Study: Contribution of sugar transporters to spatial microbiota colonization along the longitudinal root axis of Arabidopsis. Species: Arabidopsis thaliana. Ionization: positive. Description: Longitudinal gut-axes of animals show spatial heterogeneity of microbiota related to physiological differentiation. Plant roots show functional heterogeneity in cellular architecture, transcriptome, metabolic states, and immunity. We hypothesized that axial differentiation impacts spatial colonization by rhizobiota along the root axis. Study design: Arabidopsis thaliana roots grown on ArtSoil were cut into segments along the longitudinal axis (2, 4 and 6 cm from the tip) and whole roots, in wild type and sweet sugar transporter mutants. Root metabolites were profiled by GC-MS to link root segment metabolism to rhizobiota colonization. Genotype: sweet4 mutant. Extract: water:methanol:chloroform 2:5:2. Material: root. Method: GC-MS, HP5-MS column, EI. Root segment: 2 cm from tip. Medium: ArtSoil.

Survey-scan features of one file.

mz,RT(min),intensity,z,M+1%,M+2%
192.9,9.09,1.4e3,-,-,-
252.9,9.09,1.3e3,-,-,-
155.0,9.09,1.2e3,-,-,-
413.0,9.09,1.1e3,-,-,-
266.9,9.10,1.4e3,-,-,-
162.9,9.10,1.2e3,-,-,-
327.9,9.10,1.2e3,-,-,-
116.0,9.10,6.4e3,-,-,-
240.0,9.10,2.2e3,1,23,-
101.0,9.10,2.1e3,-,-,-
144.0,9.10,2.0e3,-,-,-
71.1,9.14,7.5e3,-,-,-
85.1,9.14,5.3e3,-,-,-
113.0,9.14,3.6e3,-,-,-
84.1,9.14,1.8e3,-,-,-
255.0,9.14,1.2e3,-,-,-
99.0,9.14,2.0e3,-,-,-
185.0,9.14,1.9e3,-,-,-
203.0,9.14,1.8e3,-,-,-
83.0,9.14,1.8e3,-,-,-
155.0,9.14,1.3e3,-,-,-
201.1,9.14,1.2e3,-,-,-
254.1,9.14,4.0e3,-,-,-
239.0,9.14,1.9e3,-,-,-
180.0,9.16,3.0e3,1,16,-
136.0,9.16,1.4e3,-,-,-
83.1,9.20,1.3e3,-,-,-
340.9,9.21,1.2e3,1,38,26
183.0,9.21,3.0e3,-,-,-
221.0,9.22,1.7e3,-,-,-
85.0,9.24,1.8e3,-,-,-
115.0,9.24,3.8e3,-,-,-
281.0,9.25,2.3e3,-,-,-
129.0,9.26,2.4e3,-,-,-
100.0,9.26,9.3e3,-,-,-
116.0,9.26,4.0e3,-,-,-
186.0,9.26,3.9e3,-,-,-
178.9,9.26,2.3e3,-,-,-
144.0,9.26,1.8e3,-,-,-
202.1,9.27,6.0e3,1,22,-
200.0,9.27,1.9e3,-,-,-
218.1,9.27,1.6e3,-,-,-
102.0,9.28,6.6e3,-,-,-
205.1,9.28,8.2e3,1,23,-
133.0,9.28,8.0e3,-,-,-
307.1,9.28,4.2e3,1,24,19
175.0,9.28,2.1e3,-,-,-
221.1,9.28,1.6e3,-,-,-
117.0,9.28,7.8e3,-,-,-
217.0,9.28,1.9e3,-,-,-
101.0,9.29,4.0e3,-,-,-
183.0,9.29,2.2e3,-,-,-
119.0,9.29,1.8e3,-,-,-
340.9,9.30,2.2e3,-,-,-
429.0,9.30,1.2e3,1,23,-
94.9,9.30,1.2e3,-,-,-
222.0,9.30,1.9e3,-,-,-
88.9,9.30,1.7e3,-,-,-
86.0,9.32,2.5e3,-,-,-
285.1,9.32,4.0e3,1,20,-
174.1,9.32,2.2e3,-,-,-
241.0,9.35,5.0e3,1,27,13
99.0,9.35,2.9e3,-,-,-
256.1,9.35,2.6e3,-,-,-
255.1,9.35,2.4e3,-,-,-
113.0,9.35,2.1e3,-,-,-
143.0,9.37,3.8e3,-,-,-
217.0,9.37,1.2e3,-,-,-
341.0,9.38,1.6e3,-,-,-
312.0,9.39,1.1e3,-,-,-
191.0,9.41,1.7e3,-,-,-
103.0,9.42,5.2e3,-,-,-
205.0,9.42,1.3e3,-,-,-
281.0,9.45,5.3e3,-,-,-
445.0,9.45,1.3e3,1,43,-
267.0,9.45,5.3e3,1,28,21
355.1,9.45,5.0e3,-,-,-
443.1,9.45,3.5e3,1,47,-
356.0,9.45,2.0e3,-,-,-
129.0,9.45,1.9e3,-,-,-
282.0,9.45,1.8e3,-,-,-
217.0,9.46,2.6e3,1,24,22
282.9,9.46,1.4e3,-,-,-
213.0,9.46,1.3e3,-,-,-
225.1,9.48,1.6e3,1,26,16
171.1,9.50,3.0e3,-,-,-
119.0,9.50,2.2e3,-,-,-
132.0,9.51,1.1e4,-,-,-
187.1,9.51,2.7e3,1,16,-
101.0,9.51,2.2e3,-,-,-
61.0,9.51,2.1e3,-,-,-
65.0,9.51,1.1e3,-,-,-
67.0,9.51,9.1e3,-,-,-
81.1,9.51,8.1e3,-,-,-
143.0,9.51,2.3e3,-,-,-
100.0,9.51,2.2e3,-,-,-
108.0,9.51,1.5e3,-,-,-
172.1,9.51,1.3e3,-,-,-
157.1,9.51,7.6e3,1,14,21
86.1,9.51,5.5e3,-,-,-
141.1,9.51,2.2e3,-,-,-
185.1,9.51,1.9e3,-,-,-
139.1,9.51,1.4e3,-,-,-
169.1,9.51,1.4e3,-,-,-
90.0,9.51,1.2e3,-,-,-
153.1,9.52,2.3e3,-,-,-
239.9,9.53,1.2e3,-,-,-
256.0,9.55,1.4e3,-,-,-
241.0,9.55,5.1e3,1,25,-
151.0,9.59,1.4e3,-,-,-
91.0,9.59,3.5e3,-,-,-
208.0,9.59,3.0e3,-,-,-
193.0,9.60,1.0e4,1,17,10
119.0,9.60,8.0e3,1,12,-
65.0,9.60,1.5e3,-,-,-
116.0,9.60,9.2e3,-,-,-
133.0,9.60,9.1e3,-,-,-
132.0,9.60,6.6e3,-,-,-
216.1,9.60,6.5e3,-,-,-
117.0,9.60,6.0e3,-,-,-
103.0,9.60,5.0e3,-,-,-
114.0,9.60,4.4e3,-,-,-
101.0,9.60,4.3e3,-,-,-
115.0,9.60,3.2e3,-,-,-
190.1,9.60,3.1e3,-,-,-
174.0,9.60,2.7e3,-,-,-
85.0,9.60,2.6e3,-,-,-
191.0,9.60,2.5e3,-,-,-
163.0,9.60,2.0e3,-,-,-
217.1,9.60,1.8e3,-,-,-
102.0,9.60,1.8e3,-,-,-
144.0,9.60,1.5e3,-,-,-
306.1,9.60,8.1e3,1,26,15
189.1,9.60,7.8e3,-,-,-
221.0,9.60,2.7e3,-,-,-
89.0,9.60,2.3e3,-,-,-
86.0,9.60,1.9e3,-,-,-
172.0,9.60,1.9e3,-,-,-
173.0,9.60,1.9e3,-,-,-
158.0,9.60,1.2e3,-,-,-
184.9,9.61,1.2e3,-,-,-
230.1,9.64,1.9e3,1,25,-
281.0,9.64,1.8e3,-,-,-
84.0,9.64,1.3e3,-,-,-
221.0,9.65,3.3e3,1,26,13
266.9,9.65,1.3e3,-,-,-
255.0,9.65,1.3e3,1,26,-
66.9,9.67,1.7e3,-,-,-
129.0,9.67,4.4e3,-,-,-
111.0,9.67,1.3e3,-,-,-
202.0,9.72,1.4e3,-,-,-
66.9,9.72,1.6e3,-,-,-
247.0,9.76,1.3e3,-,-,-
136.0,9.79,1.1e3,-,-,-
240.0,9.80,2.8e3,1,20,-
281.0,9.81,2.9e3,1,30,22
266.9,9.81,1.6e3,-,-,-
355.0,9.81,1.5e3,1,39,26
222.0,9.81,1.4e3,-,-,-
221.1,9.81,5.1e3,-,-,-
306.1,9.82,7.0e3,1,32,18
234.1,9.82,4.1e3,-,-,-
116.0,9.82,2.8e3,-,-,-
235.0,9.82,1.2e3,-,-,-
143.0,9.82,4.5e3,-,-,-
233.1,9.82,4.0e3,-,-,-
118.0,9.82,2.8e3,-,-,-
245.0,9.82,1.3e3,-,-,-
217.0,9.82,1.3e3,-,-,-
66.9,9.82,1.7e3,-,-,-
144.0,9.82,1.2e3,-,-,-
303.1,9.83,1.8e3,-,-,-
275.1,9.83,1.3e3,-,-,-
146.1,9.83,3.0e3,-,-,-
185.0,9.83,1.8e3,-,-,-
95.0,9.83,1.7e3,-,-,-
213.0,9.83,1.2e3,-,-,-
111.1,9.83,5.2e3,1,14,-
219.1,9.83,1.9e3,-,-,-
171.0,9.88,3.2e3,-,-,-
129.0,9.90,8.2e3,-,-,-
100.1,9.90,7.9e3,-,-,-
133.0,9.90,5.6e3,-,-,-
293.1,9.90,5.4e3,1,31,8
202.1,9.90,5.3e3,-,-,-
203.0,9.90,5.0e3,-,-,-
132.0,9.90,4.7e3,-,-,-
320.2,9.90,3.9e3,-,-,-
102.0,9.90,2.8e3,-,-,-
204.0,9.90,2.2e3,-,-,-
230.1,9.90,2.2e3,-,-,-
321.1,9.90,1.5e3,-,-,-
174.0,9.90,1.3e3,-,-,-
186.0,9.90,1.3e3,-,-,-
159.0,9.90,1.2e3,-,-,-
86.0,9.90,2.5e3,-,-,-
114.0,9.90,2.5e3,-,-,-
191.0,9.90,2.2e3,-,-,-
217.0,9.90,1.2e3,-,-,-
88.0,9.90,1.4e3,-,-,-
